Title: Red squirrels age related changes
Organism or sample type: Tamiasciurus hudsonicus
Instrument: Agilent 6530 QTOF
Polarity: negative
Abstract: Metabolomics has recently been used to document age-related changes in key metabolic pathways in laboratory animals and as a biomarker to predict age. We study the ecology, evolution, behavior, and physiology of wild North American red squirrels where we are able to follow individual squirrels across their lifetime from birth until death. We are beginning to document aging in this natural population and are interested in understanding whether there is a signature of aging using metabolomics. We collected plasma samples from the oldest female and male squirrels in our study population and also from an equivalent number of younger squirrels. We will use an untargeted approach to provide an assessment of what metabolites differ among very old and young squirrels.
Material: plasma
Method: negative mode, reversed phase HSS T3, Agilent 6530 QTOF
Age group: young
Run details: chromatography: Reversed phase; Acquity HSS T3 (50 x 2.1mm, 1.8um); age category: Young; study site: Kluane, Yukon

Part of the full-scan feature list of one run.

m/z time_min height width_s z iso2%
242.946 13.62 1.7e3 36 - -
134.867 13.64 2.0e3 28 - -
581.258 13.64 2.6e3 7 1 -
321.145 13.64 2.2e3 6 - -
173.118 13.66 1.1e4 5 1 -
327.143 13.66 2.5e3 8 - -
169.087 13.67 6.6e3 6 1 -
199.133 13.68 6.4e3 5 - -
309.102 13.70 1.7e3 6 - -
163.076 13.71 6.2e3 6 1 -
200.132 13.71 1.9e3 5 - -
309.902 13.71 1.6e3 6 - -
130.947 13.72 2.2e3 18 - -
217.047 13.72 1.7e3 4 - -
207.050 13.73 1.7e3 31 - -
253.105 13.74 3.6e3 6 - -
243.076 13.74 2.2e3 5 - -
351.217 13.76 2.9e3 5 1 -
983.528 13.76 2.6e3 5 1 17
349.200 13.76 1.8e3 6 1 -
187.132 13.77 2.4e3 6 - -
327.145 13.78 4.2e3 6 1 -
229.144 13.78 1.7e3 7 - -
221.945 13.78 1.6e3 4 - -
525.237 13.79 2.1e3 4 - -
525.243 13.79 2.2e3 7 - -
130.949 13.79 2.0e3 10 - -
419.228 13.84 3.8e3 6 1 -
447.222 13.86 2.0e3 22 - -
375.181 13.87 5.4e3 10 1 -
561.233 13.87 1.7e3 5 1 -
377.197 13.89 2.9e3 5 1 -
365.198 13.89 2.1e3 5 1 -
443.172 13.90 1.9e3 16 1 -
411.090 13.94 2.3e3 11 1 -
527.251 13.94 1.9e3 6 1 -
411.093 14.00 2.0e3 9 - -
263.071 14.01 6.1e3 5 1 -
581.259 14.01 4.7e3 5 1 12
381.228 14.01 4.0e3 5 1 -
351.217 14.01 2.2e3 6 - -
571.229 14.02 1.9e3 6 1 43
424.197 14.03 3.8e3 7 1 -
331.191 14.03 3.2e3 5 1 -
493.155 14.03 2.7e3 5 - -
475.197 14.03 2.2e3 5 1 -
486.067 14.04 2.0e3 5 - -
475.194 14.04 1.9e3 6 1 -
225.113 14.05 1.1e4 6 1 -
690.305 14.05 4.6e3 8 - -
379.211 14.05 2.6e3 5 1 -
229.144 14.09 6.9e3 5 1 -
385.186 14.09 4.2e3 6 1 -
709.268 14.09 2.7e3 8 1 -
667.333 14.10 7.3e3 9 1 12
551.204 14.11 1.9e3 6 - -
561.231 14.12 5.7e3 5 1 17
343.142 14.12 3.0e3 12 1 -
343.139 14.13 3.0e3 5 1 -
431.228 14.14 3.6e3 6 1 13
183.102 14.14 1.8e3 7 - -
349.201 14.16 5.3e3 9 1 -
255.822 14.16 3.8e3 136 - -
134.864 14.16 1.8e3 4 - -
377.181 14.17 6.4e3 5 1 -
134.866 14.19 1.8e3 20 - -
523.220 14.19 4.1e3 6 1 -
207.050 14.19 1.6e3 11 - -
491.229 14.20 5.6e3 5 1 -
225.109 14.20 1.8e3 3 - -
257.819 14.21 3.6e3 137 - -
187.097 14.23 1.8e3 6 - -
264.124 14.24 2.0e3 5 - -
183.102 14.27 2.0e3 7 - -
265.852 14.28 2.1e3 87 - -
415.186 14.28 1.6e3 9 - -
427.160 14.29 4.5e3 6 1 -
417.130 14.29 1.8e3 6 1 47
269.140 14.29 1.7e3 6 - -
164.836 14.30 1.6e3 58 - -
507.224 14.32 3.3e3 7 1 -
199.132 14.33 2.0e3 5 - -
213.113 14.34 1.0e4 5 1 -
225.113 14.34 7.4e3 6 1 -
228.160 14.34 2.7e3 5 - -
246.153 14.35 6.1e3 5 1 10
162.839 14.35 5.1e3 194 - -
207.050 14.35 1.6e3 21 - -
711.284 14.36 6.5e3 7 1 14
160.842 14.36 5.1e3 291 - -
344.147 14.36 4.9e3 6 2 -
351.217 14.39 4.6e3 5 - -
387.194 14.40 1.9e3 4 - -
363.202 14.43 4.6e3 6 1 -
493.244 14.46 6.0e3 5 1 11
173.118 14.47 6.3e3 5 1 -
491.229 14.48 2.2e3 5 1 -
514.284 14.49 8.1e3 7 - -
515.287 14.49 6.5e3 6 1 10
214.087 14.49 3.1e3 4 - -
263.071 14.49 3.0e3 6 - -
415.193 14.50 2.1e3 10 1 -
387.202 14.51 2.0e3 5 - -
507.224 14.54 7.4e3 7 1 -
673.307 14.55 1.8e3 6 - -
505.208 14.56 5.1e3 6 1 -
288.619 14.57 2.0e3 49 - -
377.197 14.59 1.1e4 5 1 7
347.187 14.59 2.8e3 6 1 -
639.338 14.59 1.7e3 5 1 -
491.229 14.61 2.9e3 5 1 -
183.102 14.61 2.1e3 6 - -
527.250 14.62 7.7e3 5 1 -
213.113 14.64 2.9e3 5 - -
229.144 14.64 2.9e3 6 - -
321.077 14.66 9.0e3 9 1 -
363.203 14.67 6.2e3 5 1 -
239.128 14.68 1.9e3 5 - -
451.199 14.69 4.4e3 5 1 -
479.230 14.70 1.9e3 5 1 -
134.868 14.70 1.6e3 5 - -
329.161 14.76 1.9e3 8 - -
530.276 14.76 1.7e3 7 - -
445.191 14.77 3.6e3 15 1 -
409.223 14.77 1.7e3 4 1 -
329.164 14.77 1.7e3 6 - -
387.202 14.79 3.7e3 5 1 -
441.176 14.79 1.6e3 10 1 28
221.082 14.80 1.1e4 5 1 -
527.250 14.80 4.3e3 8 1 -
507.224 14.81 3.0e3 8 - -
349.202 14.82 2.6e3 6 1 -
579.242 14.84 3.1e3 5 1 14
190.928 14.84 2.1e3 78 - -
525.236 14.85 8.6e3 5 1 -
289.138 14.85 1.7e3 3 - -
207.051 14.85 1.7e3 104 - -
178.977 14.86 2.8e3 391 - -
491.229 14.87 3.4e3 5 1 22
653.355 14.88 2.8e3 5 1 16
233.091 14.90 1.9e3 16 - -
215.869 14.92 2.6e3 128 - -
363.203 14.93 2.7e3 6 1 -
219.847 14.94 2.2e3 104 - -
227.129 14.94 2.6e3 5 1 -
171.102 14.96 8.4e3 9 - -
527.251 14.96 2.2e3 6 1 -
467.192 14.98 3.0e3 5 1 -
515.282 14.98 1.6e3 9 1 -
387.202 15.00 1.0e4 5 1 7
269.839 15.00 1.7e3 99 - -
225.113 15.03 2.4e3 6 - -
579.244 15.03 2.0e3 7 1 -
415.185 15.04 3.0e3 27 - -
451.105 15.04 1.8e3 5 1 -
345.157 15.05 2.0e3 9 - -
451.100 15.05 1.7e3 7 1 -
197.118 15.07 5.9e3 6 1 -
523.223 15.07 4.1e3 7 1 -
251.094 15.07 3.4e3 16 - -
429.197 15.07 3.4e3 16 - -
237.111 15.08 3.4e3 5 - -
525.240 15.10 4.3e3 6 1 -
481.244 15.10 1.8e3 4 1 -
423.149 15.10 2.4e3 15 1 -
226.144 15.12 5.8e3 5 1 -
581.259 15.13 3.4e3 5 1 -
433.244 15.14 2.9e3 5 1 -
361.201 15.15 2.2e3 5 - -
351.218 15.17 3.8e3 5 1 -
673.308 15.17 2.8e3 6 1 -
365.194 15.17 1.8e3 6 - -
493.244 15.18 2.1e3 6 1 -
427.197 15.19 5.0e3 5 1 -
359.184 15.19 2.8e3 5 1 -
577.231 15.20 2.2e3 28 1 -
345.169 15.20 7.7e3 5 - -
130.946 15.20 3.7e3 82 - -
265.121 15.20 2.2e3 4 - -
525.255 15.20 1.7e3 5 - -
389.987 15.20 1.6e3 4 - -
287.103 15.21 3.0e3 6 - -
365.121 15.21 2.5e3 3 - -
129.092 15.21 2.5e3 5 - -
359.102 15.21 2.0e3 5 - -
401.217 15.21 2.0e3 9 - -
525.246 15.23 1.9e3 4 - -
329.175 15.24 2.1e3 5 - -
289.108 15.25 2.0e3 6 - -
265.851 15.25 1.9e3 49 - -
187.133 15.27 3.9e3 5 - -
221.118 15.28 5.6e3 6 1 -
683.255 15.29 3.9e3 10 1 -
193.089 15.30 2.6e3 7 - -
441.177 15.30 2.4e3 20 1 -
291.157 15.30 5.2e3 4 1 -
360.238 15.31 4.1e3 6 - -
209.834 15.32 1.7e3 99 - -
415.181 15.34 1.7e3 10 - -
523.226 15.35 2.8e3 5 - -
